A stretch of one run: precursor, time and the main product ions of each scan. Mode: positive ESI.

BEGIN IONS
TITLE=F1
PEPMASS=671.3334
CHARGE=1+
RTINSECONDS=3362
137.0662 21
284.3380 49
295.3276 253
296.2611 132
297.3241 106
340.6865 46
342.1098 124
652.5433 68
654.3372 999
655.1968 29
END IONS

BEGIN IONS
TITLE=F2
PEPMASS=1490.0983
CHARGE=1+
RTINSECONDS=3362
603.5797 614
604.5820 999
605.5813 443
744.5743 390
745.5808 717
746.6023 401
END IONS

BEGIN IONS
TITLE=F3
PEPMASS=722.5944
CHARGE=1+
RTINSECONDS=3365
184.0167 999
184.9683 295
185.9497 115
END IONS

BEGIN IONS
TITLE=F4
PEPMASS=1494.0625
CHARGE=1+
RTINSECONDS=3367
718.6540 65
719.6121 88
720.6195 999
734.6469 216
760.7264 41
774.6124 784
775.6450 113
788.7124 126
957.6429 128
1435.1887 62
END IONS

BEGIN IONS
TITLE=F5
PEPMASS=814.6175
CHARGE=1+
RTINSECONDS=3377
184.0257 999
185.0962 250
186.0808 156
673.7094 129
771.6782 100
779.8683 22
END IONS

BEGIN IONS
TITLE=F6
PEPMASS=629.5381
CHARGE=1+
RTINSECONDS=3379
203.1048 36
204.1903 26
269.1776 35
270.1710 58
271.1760 26
341.2973 505
342.3065 999
343.2900 669
END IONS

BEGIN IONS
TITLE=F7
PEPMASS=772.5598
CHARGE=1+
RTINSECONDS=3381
183.9026 23
344.3279 47
627.6646 39
629.5977 104
631.5017 999
674.6990 58
END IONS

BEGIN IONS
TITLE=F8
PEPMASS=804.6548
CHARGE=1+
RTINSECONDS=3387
265.2000 42
391.4715 107
419.3864 57
561.8102 174
624.6340 999
642.5951 231
663.7656 159
732.5833 204
786.5413 56
END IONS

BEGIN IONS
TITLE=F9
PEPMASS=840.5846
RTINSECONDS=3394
184.0025 871
185.0255 270
186.0656 106
633.9485 33
654.6038 37
655.6611 999
699.5853 42
742.6971 77
753.7098 29
781.5963 43
END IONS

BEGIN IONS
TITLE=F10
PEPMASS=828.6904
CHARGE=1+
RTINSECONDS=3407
111.0757 46
124.9999 60
146.9818 64
184.0730 999
185.0766 269
186.0774 140
226.1073 150
548.0670 44
552.7257 53
754.4521 45
END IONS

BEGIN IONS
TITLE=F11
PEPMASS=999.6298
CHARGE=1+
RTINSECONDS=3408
293.1859 23
330.1584 302
373.1166 999
374.2485 26
627.4971 36
655.6814 96
956.6309 206
957.5747 27
END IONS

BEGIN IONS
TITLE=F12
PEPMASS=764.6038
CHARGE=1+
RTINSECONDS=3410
183.9724 999
184.9968 276
185.9599 117
END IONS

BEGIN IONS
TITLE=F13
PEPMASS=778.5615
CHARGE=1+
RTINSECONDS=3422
385.3553 230
386.3442 266
387.3410 208
389.2802 145
390.2981 335
392.2956 752
393.3326 999
394.3902 529
760.5420 386
761.1816 50
END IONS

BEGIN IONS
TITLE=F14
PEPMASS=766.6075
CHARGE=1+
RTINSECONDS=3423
124.9997 33
184.0731 999
185.0768 455
186.0775 476
187.0809 98
END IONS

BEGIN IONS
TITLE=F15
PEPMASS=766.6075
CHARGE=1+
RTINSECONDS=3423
184.0433 999
185.0903 316
186.1008 376
187.2366 240
509.2896 63
625.7134 134
723.4790 51
END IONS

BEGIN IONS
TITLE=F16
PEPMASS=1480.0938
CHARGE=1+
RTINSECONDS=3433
385.3316 202
392.3439 363
393.4505 240
702.6458 147
703.7197 214
776.6799 313
777.6176 999
778.6989 404
953.9064 157
954.7992 146
END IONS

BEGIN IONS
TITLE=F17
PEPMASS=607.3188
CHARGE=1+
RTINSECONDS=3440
223.0519 132
224.0547 99
279.1142 461
280.1176 612
281.1203 336
298.1276 98
299.1304 73
337.1827 70
495.1969 75
607.3215 999
END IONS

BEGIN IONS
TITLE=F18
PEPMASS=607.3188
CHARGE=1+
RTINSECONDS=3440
265.2654 345
266.2729 387
279.1901 613
280.2211 685
297.1257 307
336.2866 475
355.0997 338
495.3908 539
532.7955 400
551.3596 999
END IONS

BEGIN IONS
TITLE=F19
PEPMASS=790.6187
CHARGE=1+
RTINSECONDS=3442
184.0029 999
185.0147 259
186.0336 106
END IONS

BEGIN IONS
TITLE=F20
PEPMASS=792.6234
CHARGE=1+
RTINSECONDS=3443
184.0664 999
185.0778 509
185.9709 737
187.1426 190
528.5555 35
607.7529 38
612.6310 167
630.7000 30
651.6237 724
749.6885 306
END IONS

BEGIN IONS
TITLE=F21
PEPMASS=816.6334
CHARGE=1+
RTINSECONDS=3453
165.9458 32
184.0556 999
185.0279 444
185.9139 46
548.2196 83
675.6992 348
773.6403 564
END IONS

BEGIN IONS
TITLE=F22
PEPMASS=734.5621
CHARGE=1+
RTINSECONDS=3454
184.1148 999
292.2495 56
294.3458 560
492.6677 74
505.6103 48
580.5854 108
END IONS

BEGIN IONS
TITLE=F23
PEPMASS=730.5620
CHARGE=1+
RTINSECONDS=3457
339.2568 105
340.2902 187
341.3677 130
390.2827 597
391.2677 999
392.2466 609
589.6019 162
711.8967 30
712.5781 233
END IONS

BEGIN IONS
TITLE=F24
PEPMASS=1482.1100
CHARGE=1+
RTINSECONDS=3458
390.4442 184
704.5916 185
729.6249 479
730.4519 221
752.6711 308
753.6481 999
754.5958 460
761.0110 129
981.0184 213
1002.0408 196
END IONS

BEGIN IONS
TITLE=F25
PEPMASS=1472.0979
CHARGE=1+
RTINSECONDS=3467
478.3954 81
579.7037 320
611.6648 113
752.6694 999
845.4473 64
849.4467 49
END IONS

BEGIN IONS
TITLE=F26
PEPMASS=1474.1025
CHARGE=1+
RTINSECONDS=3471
362.2841 187
392.3402 426
393.4373 533
579.5244 580
580.6329 999
581.6308 176
722.8250 186
752.7966 217
753.7496 365
754.5983 491
END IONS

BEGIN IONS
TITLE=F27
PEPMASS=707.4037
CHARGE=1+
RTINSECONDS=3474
197.2324 167
266.2167 999
441.2867 223
609.5562 452
623.4704 304
END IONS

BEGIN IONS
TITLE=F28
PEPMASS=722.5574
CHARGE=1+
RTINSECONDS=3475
580.4924 90
581.5287 999
582.4325 217
598.7810 265
599.7769 199
680.4142 54
722.5504 443
END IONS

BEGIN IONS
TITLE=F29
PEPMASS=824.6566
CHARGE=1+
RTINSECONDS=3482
124.9995 46
184.0729 999
185.0764 140
186.0770 52
264.2682 108
END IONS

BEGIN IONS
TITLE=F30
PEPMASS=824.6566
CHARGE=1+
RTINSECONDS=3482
183.9873 61
187.9998 48
352.1709 36
391.2199 53
481.4021 51
644.7043 999
647.1348 36
662.6127 526
664.6307 41
769.1393 42
END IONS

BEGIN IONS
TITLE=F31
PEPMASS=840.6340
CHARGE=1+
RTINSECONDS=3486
183.9552 999
184.9468 97
186.0298 45
655.5773 731
742.6620 26
764.6647 29
782.7316 24
END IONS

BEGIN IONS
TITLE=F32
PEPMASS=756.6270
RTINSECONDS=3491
390.2430 55
391.2581 73
392.3051 37
576.6741 54
594.6422 30
613.5833 77
614.6100 163
615.6118 999
697.4977 74
738.6788 280
END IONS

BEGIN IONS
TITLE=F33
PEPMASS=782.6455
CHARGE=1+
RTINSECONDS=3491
124.9996 29
146.9816 33
184.0730 999
250.2517 22
262.2524 104
263.2558 109
264.2581 29
END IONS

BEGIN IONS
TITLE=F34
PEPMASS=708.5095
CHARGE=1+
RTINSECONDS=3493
440.2054 24
495.2654 226
496.2687 478
551.3286 292
552.3315 999
607.3904 120
608.3937 731
664.4567 199
END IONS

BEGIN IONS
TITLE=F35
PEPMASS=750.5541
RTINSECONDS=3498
164.0082 109
184.0732 369
361.2727 142
387.2849 78
390.2760 68
606.5490 143
607.5559 406
608.5588 330
609.5634 999
707.4968 130
END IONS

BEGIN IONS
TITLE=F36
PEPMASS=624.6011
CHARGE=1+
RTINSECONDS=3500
264.3217 134
369.4239 119
435.5092 113
525.3627 119
548.7850 258
566.5535 717
568.5140 211
579.5828 189
606.7433 999
607.6146 150
END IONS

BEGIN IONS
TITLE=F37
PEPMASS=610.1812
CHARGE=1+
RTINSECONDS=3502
149.0448 165
221.0842 277
239.0947 145
281.0509 140
285.0094 311
299.0614 202
355.0698 999
400.9844 109
415.0360 90
418.9949 71
END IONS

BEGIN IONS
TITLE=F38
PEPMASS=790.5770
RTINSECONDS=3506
183.9880 999
185.0311 289
186.0762 115
385.2962 217
406.2953 975
605.6686 224
649.6592 108
663.4595 33
747.6016 147
772.6580 163
END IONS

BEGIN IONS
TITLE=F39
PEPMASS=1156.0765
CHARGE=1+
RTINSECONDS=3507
503.2598 280
517.2965 250
579.4691 306
589.6025 997
590.6964 999
697.5691 323
1066.8976 248
1113.8064 242
1137.8488 728
1138.8567 351
END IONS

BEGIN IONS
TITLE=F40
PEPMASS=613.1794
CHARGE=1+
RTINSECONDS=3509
149.0445 269
221.0837 389
222.0840 225
285.0087 269
286.0088 261
287.0058 269
355.0694 403
356.0695 866
357.0662 999
358.0667 926
END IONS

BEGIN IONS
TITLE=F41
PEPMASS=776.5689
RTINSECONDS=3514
184.0237 595
385.3698 141
392.3308 240
414.3297 143
485.2512 55
508.4084 57
635.5460 74
653.6672 109
733.5751 999
758.7039 68
END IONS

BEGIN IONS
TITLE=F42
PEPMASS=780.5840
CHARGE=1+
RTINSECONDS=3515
388.2931 239
390.2872 999
391.3200 372
392.3155 329
393.3307 440
394.3587 238
600.6994 620
618.7040 613
639.5904 564
762.6886 478
END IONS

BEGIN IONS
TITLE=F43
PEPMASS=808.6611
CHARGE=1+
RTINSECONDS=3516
124.9998 34
184.0730 999
185.0766 109
186.0772 77
264.2683 21
END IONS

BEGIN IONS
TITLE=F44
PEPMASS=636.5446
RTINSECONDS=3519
307.3112 255
308.3174 160
313.2980 195
314.3419 192
315.2993 152
572.6281 405
580.4297 135
591.7089 183
618.5783 978
619.5615 999
END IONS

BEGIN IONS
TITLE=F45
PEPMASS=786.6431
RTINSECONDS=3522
184.0138 206
294.2946 726
296.3492 100
430.2668 29
448.2948 58
632.6655 27
727.7178 55
743.5665 75
769.0394 32
786.6388 999
END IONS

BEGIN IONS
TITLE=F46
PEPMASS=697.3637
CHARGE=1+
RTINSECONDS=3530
305.3124 167
323.3215 999
340.0050 279
678.4850 24
679.7502 235
680.3720 642
END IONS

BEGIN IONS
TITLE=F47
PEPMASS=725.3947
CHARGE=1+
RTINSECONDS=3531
362.2567 109
364.1641 327
563.4771 105
601.7266 221
604.6825 113
624.5276 228
627.7031 999
680.6576 109
682.5955 205
707.5984 177
END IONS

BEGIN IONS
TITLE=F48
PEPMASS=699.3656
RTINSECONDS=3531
325.3006 401
340.1173 389
341.1102 94
342.2174 71
368.3285 56
423.4699 159
558.8204 198
595.9994 152
611.7189 151
682.4794 999
END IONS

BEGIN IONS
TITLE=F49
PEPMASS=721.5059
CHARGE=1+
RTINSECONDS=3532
184.0390 435
185.0653 34
579.6288 89
580.6521 999
600.6859 21
623.4686 37
631.3627 24
END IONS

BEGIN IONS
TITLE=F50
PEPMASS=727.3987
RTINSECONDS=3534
293.3160 316
294.2563 356
548.5123 227
601.3624 364
602.7141 695
603.5443 999
629.6027 640
667.4170 354
683.4684 350
708.5331 520
END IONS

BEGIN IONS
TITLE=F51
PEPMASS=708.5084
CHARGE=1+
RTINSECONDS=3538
184.0731 26
439.2029 37
495.2653 567
551.3284 999
607.3907 686
663.4532 170
END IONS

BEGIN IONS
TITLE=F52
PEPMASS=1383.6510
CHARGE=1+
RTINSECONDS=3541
634.7966 483
757.5493 999
762.8638 712
773.6620 384
781.5396 646
1007.9188 451
1014.8175 455
1017.6915 414
1059.7334 412
1127.9138 374
END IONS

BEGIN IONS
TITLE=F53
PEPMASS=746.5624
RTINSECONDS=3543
183.9596 637
478.4988 289
605.6638 999
637.7651 409
730.6704 94
END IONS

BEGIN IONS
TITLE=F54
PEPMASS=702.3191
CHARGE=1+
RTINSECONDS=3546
313.3399 187
339.3855 220
364.2524 999
390.3034 647
392.3408 128
683.9366 24
684.6645 268
685.5629 48
END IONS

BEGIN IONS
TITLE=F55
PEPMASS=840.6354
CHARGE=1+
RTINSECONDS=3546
183.9593 871
633.5974 24
655.5682 999
742.6719 47
753.6818 30
END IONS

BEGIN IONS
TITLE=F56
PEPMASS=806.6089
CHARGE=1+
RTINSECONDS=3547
95.0854 25
124.9997 31
184.0731 999
185.0767 127
390.2758 37
391.2790 31
417.3358 141
418.3391 178
497.3080 330
551.3547 163
END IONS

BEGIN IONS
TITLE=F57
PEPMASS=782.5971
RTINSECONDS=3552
183.9926 48
497.3284 79
498.3438 117
526.3413 49
602.6307 51
620.6751 59
641.5519 310
723.5900 174
764.6642 41
782.5898 999
END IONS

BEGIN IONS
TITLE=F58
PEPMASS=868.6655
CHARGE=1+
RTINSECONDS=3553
183.9616 999
184.9803 244
185.9940 76
207.9676 49
584.3237 44
661.6489 80
683.6541 85
770.6617 45
781.6670 46
809.5128 41
END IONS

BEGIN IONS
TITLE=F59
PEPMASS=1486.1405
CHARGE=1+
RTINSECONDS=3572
389.3517 215
390.2646 156
392.2786 373
393.2522 239
705.5734 139
780.5735 419
781.6196 999
782.5844 595
1031.8801 128
1032.8873 194
END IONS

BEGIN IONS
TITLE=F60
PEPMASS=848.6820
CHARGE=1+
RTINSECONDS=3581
184.0291 999
288.0950 80
373.3706 140
408.2875 66
643.6299 88
707.5693 87
725.5000 159
761.4277 78
792.7610 86
830.9370 50
END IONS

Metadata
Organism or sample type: Mus musculus
MS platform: LTQ Orbitrap Velos
Time: 2 days
Strain: C57BL/6J
Method: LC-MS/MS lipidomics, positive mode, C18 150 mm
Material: brain cortex
Extract: MPLEx chloroform/methanol, lipid phase
Treatment: wild-type West Nile virus
Study: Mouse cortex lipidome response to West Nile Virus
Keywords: omics, lipidomics, WNV
